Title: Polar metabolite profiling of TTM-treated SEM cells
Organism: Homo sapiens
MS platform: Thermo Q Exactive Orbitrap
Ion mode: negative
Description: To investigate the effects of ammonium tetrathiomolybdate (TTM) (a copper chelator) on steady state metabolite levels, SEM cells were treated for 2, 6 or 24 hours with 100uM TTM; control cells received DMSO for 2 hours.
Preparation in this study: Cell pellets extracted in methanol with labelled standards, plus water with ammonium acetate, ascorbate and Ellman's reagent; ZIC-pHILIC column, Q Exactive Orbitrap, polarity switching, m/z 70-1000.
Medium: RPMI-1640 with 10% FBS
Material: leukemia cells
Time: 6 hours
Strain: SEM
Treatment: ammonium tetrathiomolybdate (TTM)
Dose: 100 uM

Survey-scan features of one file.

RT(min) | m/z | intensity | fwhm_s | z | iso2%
0.23 | 94.980 | 7.1e6 | 11 | - | -
0.49 | 194.905 | 6.2e6 | 80 | - | -
0.67 | 94.980 | 8.0e6 | 28 | - | -
0.75 | 94.980 | 8.2e6 | 13 | - | -
0.91 | 94.980 | 8.4e6 | 23 | - | -
1.17 | 94.980 | 8.3e6 | 30 | - | -
1.37 | 885.553 | 4.5e6 | 13 | 1 | -
1.39 | 654.303 | 7.2e6 | 10 | 1 | 5
1.49 | 283.263 | 5.4e6 | 29 | 1 | -
1.49 | 374.245 | 4.8e6 | 25 | 1 | -
1.49 | 846.590 | 4.2e6 | 45 | 1 | -
1.55 | 820.573 | 4.6e6 | 56 | 1 | -
1.55 | 347.034 | 3.9e6 | 24 | 1 | -
1.57 | 242.012 | 1.8e7 | 26 | 1 | 4
1.58 | 422.995 | 3.5e8 | 25 | 1 | 8
1.58 | 379.006 | 2.9e8 | 25 | 1 | 8
1.58 | 226.017 | 9.7e7 | 25 | 1 | 5
1.58 | 153.996 | 6.4e7 | 26 | 1 | 5
1.58 | 333.013 | 2.9e7 | 25 | 1 | 17
1.58 | 306.985 | 1.9e7 | 25 | 1 | 9
1.58 | 350.975 | 1.8e7 | 25 | 1 | 9
1.58 | 255.232 | 7.2e6 | 29 | 1 | -
1.58 | 454.967 | 6.2e6 | 26 | 1 | 13
1.58 | 364.985 | 5.0e6 | 26 | - | -
1.58 | 349.008 | 4.4e6 | 25 | 1 | -
1.58 | 293.175 | 4.2e6 | 53 | 1 | -
1.60 | 847.003 | 2.5e7 | 24 | 1 | 23
1.60 | 332.005 | 4.9e6 | 25 | - | -
1.60 | 485.991 | 4.0e6 | 39 | 1 | -
1.66 | 94.980 | 8.9e6 | 16 | - | -
1.81 | 547.961 | 1.3e7 | 30 | 1 | 44
1.81 | 94.980 | 8.9e6 | 10 | - | -
2.12 | 94.980 | 9.6e6 | 69 | - | -
2.18 | 178.992 | 5.5e7 | 6 | - | -
2.18 | 197.009 | 4.2e6 | 13 | 1 | -
2.22 | 120.999 | 6.8e6 | 7 | - | -
2.26 | 646.986 | 9.9e6 | 22 | - | -
2.30 | 155.985 | 1.4e7 | 10 | 1 | 31
2.30 | 161.035 | 4.6e6 | 13 | 1 | -
2.43 | 169.991 | 1.1e7 | 20 | - | -
2.47 | 178.992 | 7.1e7 | 19 | - | -
2.57 | 170.001 | 8.0e6 | 13 | 1 | 36
2.64 | 122.007 | 3.9e6 | 32 | - | -
2.76 | 227.019 | 5.7e6 | 15 | 1 | -
2.78 | 178.992 | 8.3e7 | 21 | 1 | 4
2.78 | 148.994 | 5.4e7 | 74 | 1 | 5
2.78 | 193.007 | 2.6e7 | 146 | 1 | 5
2.78 | 222.981 | 2.6e7 | 59 | 1 | 5
2.78 | 446.970 | 2.1e7 | 58 | 1 | 9
2.78 | 169.991 | 1.3e7 | 24 | - | -
2.78 | 120.999 | 1.1e7 | 69 | 1 | 4
2.78 | 164.989 | 9.5e6 | 75 | - | -
2.78 | 150.002 | 7.9e6 | 73 | - | -
2.78 | 122.007 | 4.8e6 | 13 | 1 | -
2.78 | 147.020 | 4.3e6 | 58 | - | -
2.80 | 121.029 | 4.1e6 | 16 | 1 | -
2.86 | 154.014 | 6.8e6 | 13 | 1 | -
2.91 | 178.992 | 7.3e7 | 5 | - | -
2.91 | 169.991 | 1.2e7 | 5 | - | -
2.99 | 458.908 | 8.3e7 | 23 | 1 | 16
2.99 | 178.992 | 7.0e7 | 5 | - | -
2.99 | 169.991 | 1.2e7 | 9 | - | -
2.99 | 257.030 | 7.2e6 | 25 | 1 | -
3.07 | 110.991 | 5.1e6 | 6 | - | -
3.09 | 122.991 | 5.5e6 | 6 | - | -
3.09 | 127.003 | 3.9e6 | 15 | 1 | -
3.16 | 110.991 | 1.4e7 | 6 | - | -
3.16 | 135.056 | 4.9e6 | 21 | - | -
3.22 | 94.980 | 9.4e6 | 18 | - | -
3.22 | 123.008 | 4.3e6 | 9 | - | -
3.28 | 122.991 | 2.5e7 | 10 | - | -
3.30 | 138.986 | 8.2e6 | 10 | - | -
3.34 | 426.936 | 1.2e9 | 23 | 1 | 12
3.34 | 338.957 | 5.3e7 | 23 | 1 | 13
3.34 | 292.964 | 5.3e7 | 24 | 1 | 15
3.34 | 382.947 | 1.5e7 | 29 | 1 | -
3.34 | 854.885 | 1.2e7 | 14 | 1 | 33
3.35 | 291.956 | 6.3e6 | 30 | - | -
3.35 | 430.926 | 5.8e6 | 22 | - | -
3.37 | 122.991 | 3.4e7 | 6 | - | -
3.39 | 154.963 | 7.4e7 | 31 | - | -
3.39 | 289.953 | 7.9e6 | 30 | - | -
3.41 | 184.961 | 1.7e8 | 32 | 1 | 8
3.41 | 228.950 | 4.5e7 | 31 | 1 | 10
3.41 | 153.992 | 9.8e6 | 18 | - | -
3.43 | 170.958 | 6.2e6 | 26 | 1 | -
3.45 | 126.968 | 2.6e7 | 23 | 1 | -
3.47 | 110.991 | 4.3e7 | 5 | - | -
3.47 | 122.991 | 3.9e7 | 6 | - | -
3.47 | 142.963 | 1.0e7 | 30 | - | -
3.47 | 155.966 | 6.0e6 | 28 | - | -
3.47 | 136.004 | 4.9e6 | 30 | - | -
3.47 | 114.968 | 4.6e6 | 31 | - | -
3.49 | 822.911 | 1.7e7 | 20 | 1 | -
3.51 | 107.991 | 1.7e7 | 64 | - | -
3.51 | 145.014 | 8.6e6 | 9 | - | -
3.51 | 123.008 | 7.4e6 | 30 | - | -
3.51 | 212.964 | 4.2e6 | 20 | - | -
3.53 | 124.994 | 1.3e7 | 95 | - | -
3.53 | 94.980 | 7.4e6 | 7 | - | -
3.55 | 156.958 | 6.4e6 | 28 | - | -
3.58 | 139.989 | 1.1e7 | 8 | - | -
3.60 | 110.991 | 5.4e7 | 15 | - | -
3.62 | 154.984 | 1.1e7 | 23 | - | -
3.62 | 145.014 | 9.4e6 | 6 | - | -
3.62 | 824.909 | 6.3e6 | 18 | - | -
3.64 | 153.991 | 7.4e6 | 5 | - | -
3.68 | 394.943 | 1.9e7 | 17 | - | -
3.72 | 139.989 | 2.6e7 | 8 | - | -
3.72 | 229.958 | 1.0e7 | 62 | - | -
3.74 | 138.019 | 2.1e7 | 16 | - | -
3.74 | 112.987 | 4.9e6 | 10 | - | -
3.79 | 153.992 | 1.3e7 | 60 | - | -
3.83 | 168.983 | 1.4e7 | 100 | - | -
3.85 | 275.972 | 7.3e6 | 30 | - | -
3.89 | 122.991 | 6.7e7 | 29 | - | -
3.89 | 198.001 | 4.2e6 | 16 | - | -
3.89 | 197.982 | 4.0e6 | 10 | - | -
3.91 | 153.992 | 1.4e7 | 42 | 1 | 16
3.93 | 394.954 | 3.4e7 | 6 | - | -
3.93 | 257.959 | 4.4e6 | 8 | - | -
3.95 | 257.970 | 2.7e7 | 83 | - | -
3.95 | 274.979 | 1.1e7 | 80 | - | -
3.95 | 257.963 | 1.0e7 | 82 | - | -
3.97 | 123.994 | 6.3e6 | 71 | - | -
3.97 | 138.988 | 5.8e6 | 46 | - | -
4.00 | 260.980 | 4.4e7 | 82 | - | -
4.00 | 352.970 | 2.9e7 | 83 | - | -
4.00 | 199.009 | 2.3e7 | 80 | - | -
4.00 | 261.973 | 6.2e6 | 34 | - | -
4.00 | 154.996 | 4.2e6 | 16 | - | -
4.00 | 138.991 | 4.2e6 | 13 | - | -
4.02 | 139.989 | 3.2e7 | 18 | - | -
4.02 | 307.003 | 4.3e6 | 20 | - | -
4.02 | 153.988 | 4.1e6 | 32 | - | -
4.04 | 262.988 | 3.8e6 | 25 | - | -
4.06 | 213.991 | 2.3e7 | 82 | - | -
4.08 | 164.017 | 6.5e6 | 56 | - | -
4.08 | 124.986 | 4.1e6 | 78 | - | -
4.10 | 398.955 | 8.9e6 | 29 | - | -
4.12 | 122.991 | 7.3e7 | 18 | - | -
4.12 | 260.987 | 3.8e7 | 84 | - | -
4.12 | 233.981 | 2.8e7 | 84 | - | -
4.12 | 245.981 | 1.6e7 | 82 | - | -
4.12 | 230.981 | 1.3e7 | 59 | - | -
4.12 | 304.977 | 1.0e7 | 79 | - | -
4.12 | 204.978 | 1.0e7 | 79 | - | -
4.12 | 162.001 | 8.2e6 | 61 | - | -
4.12 | 201.001 | 6.7e6 | 48 | - | -
4.14 | 110.991 | 7.2e7 | 36 | - | -
4.14 | 198.989 | 1.7e7 | 80 | - | -
4.14 | 244.973 | 1.1e7 | 82 | - | -
4.14 | 189.991 | 5.6e6 | 31 | - | -
4.16 | 351.978 | 4.9e7 | 84 | - | -
4.16 | 123.998 | 1.1e7 | 78 | - | -
4.16 | 171.987 | 1.0e7 | 82 | - | -
4.16 | 151.981 | 9.8e6 | 84 | - | -
4.16 | 185.968 | 7.6e6 | 95 | - | -
4.18 | 257.999 | 1.0e7 | 79 | - | -
4.20 | 231.982 | 2.6e7 | 85 | - | -
4.22 | 394.986 | 1.5e7 | 13 | - | -
4.22 | 305.969 | 6.8e6 | 79 | - | -
4.22 | 139.985 | 5.0e6 | 34 | - | -
4.23 | 303.974 | 6.5e7 | 83 | - | -
4.23 | 140.981 | 2.4e7 | 83 | - | -
4.23 | 106.996 | 1.3e7 | 83 | - | -
4.25 | 175.009 | 7.5e6 | 80 | - | -
4.25 | 278.983 | 6.9e6 | 7 | - | -
4.25 | 353.973 | 6.3e6 | 23 | - | -
4.25 | 228.996 | 4.1e6 | 64 | - | -
4.27 | 225.996 | 5.0e6 | 61 | - | -
4.31 | 110.991 | 7.0e7 | 7 | 1 | -
4.31 | 261.980 | 3.3e7 | 82 | - | -
4.31 | 227.004 | 2.4e7 | 83 | - | -
4.31 | 256.973 | 4.9e6 | 40 | - | -
4.35 | 234.969 | 4.2e6 | 68 | - | -
4.37 | 229.986 | 3.1e8 | 83 | - | -
4.37 | 152.989 | 2.7e8 | 101 | 1 | -
4.37 | 122.991 | 7.4e7 | 26 | - | -
4.37 | 107.991 | 1.5e7 | 39 | - | -
4.37 | 234.984 | 4.5e6 | 67 | - | -
4.39 | 257.981 | 3.7e9 | 84 | 1 | 9
4.39 | 138.986 | 5.1e8 | 82 | 1 | -
4.39 | 169.991 | 2.1e8 | 83 | - | -
4.39 | 273.976 | 7.8e7 | 82 | - | -
4.39 | 232.973 | 3.7e7 | 80 | - | -
4.39 | 301.010 | 1.2e7 | 41 | - | -
4.39 | 201.991 | 9.0e6 | 40 | - | -
4.39 | 212.983 | 6.4e6 | 79 | - | -
4.41 | 135.986 | 1.0e7 | 94 | - | -
4.43 | 257.959 | 5.9e6 | 20 | - | -
4.45 | 394.937 | 2.5e7 | 95 | - | -
4.46 | 394.922 | 6.2e6 | 11 | - | -
4.48 | 350.975 | 3.4e8 | 84 | - | -
4.48 | 197.986 | 2.1e8 | 87 | - | -
4.48 | 196.978 | 7.3e7 | 84 | 1 | -
4.48 | 231.989 | 3.7e7 | 79 | - | -
4.48 | 200.017 | 3.2e7 | 84 | - | -
4.48 | 203.994 | 1.2e7 | 67 | - | -
4.48 | 262.988 | 5.2e6 | 46 | - | -
4.50 | 259.984 | 4.0e8 | 84 | - | -
4.50 | 110.991 | 6.2e7 | 10 | - | -
4.50 | 257.995 | 2.6e7 | 83 | - | -
4.50 | 394.930 | 1.1e7 | 29 | - | -
4.50 | 261.995 | 7.9e6 | 20 | - | -
4.52 | 306.985 | 7.6e8 | 86 | 1 | 9
4.52 | 275.979 | 7.5e7 | 85 | - | -
4.52 | 205.986 | 2.9e7 | 80 | - | -
4.52 | 217.986 | 1.5e7 | 77 | - | -
4.52 | 216.978 | 1.4e7 | 77 | - | -
4.52 | 153.988 | 4.0e6 | 44 | - | -
4.54 | 172.022 | 1.2e7 | 82 | - | -
4.54 | 277.974 | 8.2e6 | 84 | - | -
4.54 | 352.980 | 6.8e6 | 55 | - | -
4.54 | 795.938 | 6.0e6 | 33 | - | -
4.56 | 188.983 | 4.4e6 | 72 | - | -
4.60 | 397.963 | 5.8e7 | 95 | - | -
4.60 | 214.986 | 5.4e6 | 62 | - | -
4.60 | 232.992 | 5.2e6 | 55 | - | -
4.64 | 790.939 | 8.1e8 | 57 | - | -
4.64 | 87.883 | 1.9e7 | 56 | - | -
4.64 | 154.984 | 1.3e7 | 80 | - | -
4.64 | 87.996 | 9.8e6 | 54 | - | -
4.64 | 87.995 | 5.2e6 | 60 | - | -
4.66 | 199.982 | 1.1e7 | 80 | - | -
4.68 | 394.986 | 1.6e7 | 21 | - | -
4.68 | 257.992 | 1.5e7 | 77 | - | -
4.68 | 169.995 | 3.8e6 | 22 | - | -
4.69 | 793.939 | 5.3e7 | 56 | - | -
4.71 | 110.991 | 5.8e7 | 6 | - | -
4.71 | 309.984 | 1.2e7 | 71 | - | -
4.73 | 276.987 | 4.3e7 | 72 | - | -
4.73 | 260.992 | 3.7e7 | 83 | - | -
4.73 | 174.983 | 7.1e6 | 62 | - | -
4.75 | 394.964 | 3.9e9 | 99 | 1 | -
4.75 | 98.743 | 6.8e6 | 100 | - | -
4.77 | 791.942 | 2.9e8 | 56 | 1 | -
4.77 | 138.019 | 3.3e7 | 78 | - | -
4.77 | 154.996 | 5.3e6 | 56 | - | -
4.77 | 197.982 | 4.1e6 | 10 | - | -
4.79 | 87.885 | 3.0e7 | 56 | - | -
4.79 | 794.937 | 2.1e7 | 56 | - | -
4.79 | 174.001 | 4.9e6 | 24 | - | -
4.79 | 134.007 | 4.6e6 | 62 | - | -
4.81 | 122.991 | 7.0e7 | 16 | - | -
4.81 | 155.992 | 2.9e7 | 84 | - | -
4.81 | 277.995 | 1.2e7 | 57 | - | -
4.81 | 153.992 | 1.1e7 | 20 | - | -
4.81 | 321.984 | 8.4e6 | 69 | - | -
4.83 | 396.959 | 3.2e8 | 99 | - | -
4.83 | 394.943 | 2.6e7 | 75 | - | -
4.83 | 215.994 | 8.6e6 | 79 | - | -
4.83 | 398.966 | 8.6e6 | 40 | - | -
4.83 | 306.966 | 7.6e6 | 77 | - | -
4.85 | 139.989 | 3.1e7 | 14 | 1 | -
4.85 | 394.992 | 2.3e7 | 76 | - | -
4.85 | 170.995 | 1.5e7 | 79 | - | -
4.85 | 202.986 | 3.9e6 | 83 | - | -
4.87 | 153.996 | 5.5e8 | 90 | 1 | -
4.87 | 230.989 | 4.1e7 | 79 | - | -
4.87 | 308.990 | 1.1e7 | 54 | - | -
4.87 | 124.994 | 1.0e7 | 7 | - | -
4.87 | 171.014 | 6.9e6 | 71 | - | -
4.87 | 201.020 | 5.2e6 | 16 | - | -
4.87 | 214.995 | 4.2e6 | 22 | - | -
4.89 | 242.981 | 2.4e7 | 82 | - | -
4.89 | 197.976 | 7.8e6 | 15 | - | -
4.89 | 177.979 | 5.2e6 | 39 | - | -
4.91 | 261.973 | 5.0e6 | 11 | - | -
4.92 | 124.994 | 7.7e6 | 15 | - | -
4.92 | 228.978 | 7.6e6 | 54 | - | -
4.94 | 232.985 | 4.3e6 | 77 | - | -
4.96 | 197.480 | 1.1e7 | 54 | - | -
4.96 | 394.999 | 8.3e6 | 53 | - | -
4.96 | 107.991 | 8.0e6 | 17 | - | -
4.98 | 305.051 | 1.2e7 | 20 | 1 | -
4.98 | 198.014 | 7.6e6 | 20 | - | -
5.00 | 269.038 | 3.1e7 | 21 | 1 | -
5.00 | 319.003 | 4.7e6 | 22 | - | -
5.02 | 228.012 | 5.1e7 | 23 | 1 | 5
5.02 | 181.991 | 8.6e6 | 17 | - | -
5.02 | 245.015 | 6.2e6 | 15 | - | -
5.04 | 272.001 | 2.5e7 | 21 | 1 | -
5.04 | 759.971 | 1.1e7 | 24 | - | -
5.04 | 364.988 | 4.3e6 | 32 | - | -
5.10 | 147.030 | 8.2e6 | 16 | - | -
5.10 | 228.950 | 4.1e6 | 21 | - | -
5.12 | 362.992 | 7.1e7 | 25 | 1 | -
5.12 | 275.012 | 5.8e7 | 25 | 1 | 5
5.12 | 758.968 | 2.8e7 | 25 | - | -
5.12 | 394.986 | 1.1e7 | 26 | - | -
5.12 | 760.966 | 5.0e6 | 29 | - | -
5.14 | 137.104 | 4.4e6 | 14 | - | -
5.15 | 130.087 | 9.4e6 | 17 | - | -
5.19 | 110.991 | 2.1e7 | 33 | - | -
5.21 | 89.024 | 1.2e7 | 10 | - | -
5.21 | 184.961 | 1.2e7 | 32 | - | -
5.25 | 94.980 | 8.2e6 | 44 | - | -
5.27 | 426.936 | 5.7e7 | 39 | 1 | 14
5.29 | 178.992 | 5.9e6 | 28 | - | -
5.37 | 139.989 | 8.5e6 | 9 | - | -
5.38 | 123.998 | 4.0e6 | 63 | - | -
5.46 | 139.989 | 1.0e7 | 15 | - | -
5.50 | 89.024 | 9.0e6 | 7 | - | -
5.63 | 89.024 | 8.1e6 | 24 | - | -
5.67 | 122.991 | 2.0e7 | 5 | - | -
5.71 | 394.986 | 1.1e7 | 9 | - | -
5.73 | 122.991 | 2.1e7 | 23 | - | -
5.75 | 110.991 | 1.6e7 | 5 | - | -
5.81 | 110.991 | 1.3e7 | 24 | - | -
5.81 | 172.025 | 4.1e6 | 44 | - | -
5.90 | 394.943 | 1.6e7 | 43 | - | -
5.90 | 394.930 | 7.5e6 | 70 | - | -
5.94 | 138.019 | 9.6e6 | 43 | - | -
6.13 | 122.991 | 1.1e7 | 17 | - | -
6.19 | 394.999 | 5.6e6 | 24 | - | -
6.32 | 812.921 | 4.0e6 | 69 | - | -
6.38 | 106.041 | 6.2e6 | 8 | - | -
6.38 | 75.009 | 5.2e6 | 10 | - | -
6.38 | 110.991 | 4.6e6 | 10 | - | -
6.40 | 128.035 | 1.4e7 | 6 | - | -
6.54 | 335.042 | 7.6e6 | 8 | 1 | -
6.56 | 128.035 | 3.0e7 | 16 | 1 | -
6.56 | 163.024 | 1.0e7 | 24 | 1 | -
6.56 | 75.009 | 8.7e6 | 14 | - | -
6.56 | 287.040 | 4.2e6 | 21 | 1 | -
6.57 | 173.009 | 7.6e7 | 12 | 1 | 1
6.59 | 291.052 | 4.4e6 | 13 | - | -
6.61 | 364.990 | 1.6e8 | 15 | 1 | 8
6.61 | 89.024 | 3.6e7 | 5 | - | -
6.61 | 263.040 | 1.6e7 | 15 | 1 | -
6.61 | 152.035 | 1.3e7 | 12 | 1 | -
6.61 | 111.008 | 6.4e6 | 16 | 1 | -
6.61 | 321.000 | 5.3e6 | 15 | 1 | 8
6.61 | 317.051 | 4.5e6 | 17 | 1 | -
6.61 | 177.040 | 4.3e6 | 16 | - | -
6.61 | 146.046 | 4.2e6 | 12 | - | -
6.63 | 273.999 | 9.7e6 | 14 | 1 | 10
6.63 | 305.051 | 6.1e6 | 25 | - | -
6.63 | 258.061 | 5.0e6 | 13 | 1 | -
6.63 | 321.063 | 3.9e6 | 12 | 1 | -
6.65 | 119.035 | 1.4e7 | 10 | 1 | -
6.65 | 275.040 | 5.0e6 | 13 | 1 | -
6.65 | 201.040 | 4.3e6 | 14 | 1 | -
6.67 | 335.061 | 5.8e7 | 22 | 1 | 2
6.67 | 193.035 | 1.0e7 | 12 | - | -
6.69 | 89.024 | 6.5e7 | 6 | 1 | -
6.69 | 199.024 | 2.0e7 | 10 | 1 | -
6.69 | 207.051 | 9.5e6 | 15 | 1 | -
6.69 | 217.035 | 5.5e6 | 35 | 1 | -
6.71 | 265.056 | 4.8e6 | 13 | 1 | -
6.73 | 293.051 | 4.8e7 | 42 | 1 | 2
6.73 | 75.009 | 4.3e7 | 5 | - | -
6.73 | 161.009 | 3.4e7 | 6 | - | -
6.73 | 173.026 | 4.6e6 | 7 | - | -
6.75 | 89.024 | 4.9e7 | 3 | - | -
6.79 | 75.008 | 1.2e8 | 5 | 1 | 1
6.79 | 245.010 | 5.3e6 | 10 | - | -
6.81 | 159.010 | 6.7e7 | 10 | 1 | 1
6.81 | 89.024 | 2.7e7 | 9 | - | -
6.81 | 99.009 | 2.0e7 | 14 | 1 | 4
6.81 | 158.014 | 1.6e7 | 10 | 1 | 18
6.81 | 331.011 | 9.5e6 | 10 | 1 | -
6.81 | 94.980 | 5.3e6 | 13 | - | -
6.82 | 75.009 | 1.3e8 | 10 | 1 | 1
6.84 | 362.053 | 4.3e6 | 9 | - | -
6.86 | 192.051 | 2.8e7 | 14 | 1 | 1
6.88 | 247.026 | 4.2e6 | 21 | - | -
6.88 | 276.052 | 3.9e6 | 10 | - | -
6.96 | 359.062 | 3.9e6 | 28 | - | -
7.00 | 191.019 | 8.1e6 | 17 | 1 | -
7.00 | 323.062 | 7.1e6 | 16 | 1 | -
7.00 | 129.019 | 5.8e6 | 18 | 1 | -
7.00 | 233.030 | 4.7e6 | 17 | 1 | -
7.00 | 171.041 | 4.3e6 | 17 | - | -
7.02 | 261.061 | 5.2e6 | 27 | 1 | -
7.08 | 114.056 | 2.0e7 | 8 | 1 | -
7.11 | 173.009 | 2.1e7 | 14 | - | -
7.11 | 231.050 | 5.6e6 | 32 | 1 | -
7.13 | 105.019 | 2.0e7 | 3 | - | -
7.13 | 333.018 | 8.6e6 | 15 | 1 | 4
7.15 | 94.980 | 6.7e6 | 21 | - | -
7.21 | 105.019 | 3.1e8 | 3 | - | -
7.21 | 188.024 | 7.0e6 | 14 | 1 | 24
7.27 | 105.015 | 6.0e6 | 12 | - | -
7.36 | 105.019 | 1.7e9 | 12 | 1 | 1
7.36 | 219.031 | 5.1e8 | 28 | - | -
7.36 | 218.035 | 1.3e8 | 28 | - | -
7.36 | 119.035 | 8.9e6 | 15 | - | -
7.38 | 253.001 | 6.9e7 | 17 | 1 | 4
7.38 | 341.018 | 5.6e7 | 6 | 1 | 3
7.38 | 234.991 | 1.9e7 | 5 | 1 | -
7.40 | 130.014 | 2.4e7 | 5 | 1 | -
7.44 | 219.020 | 4.1e6 | 29 | - | -
7.46 | 105.019 | 9.5e8 | 10 | - | -
7.46 | 220.034 | 3.6e7 | 28 | 1 | -
7.46 | 165.040 | 9.6e6 | 16 | - | -
7.50 | 94.980 | 8.5e6 | 5 | - | -
7.54 | 189.021 | 3.0e7 | 18 | - | -
7.54 | 75.009 | 1.9e7 | 18 | - | -
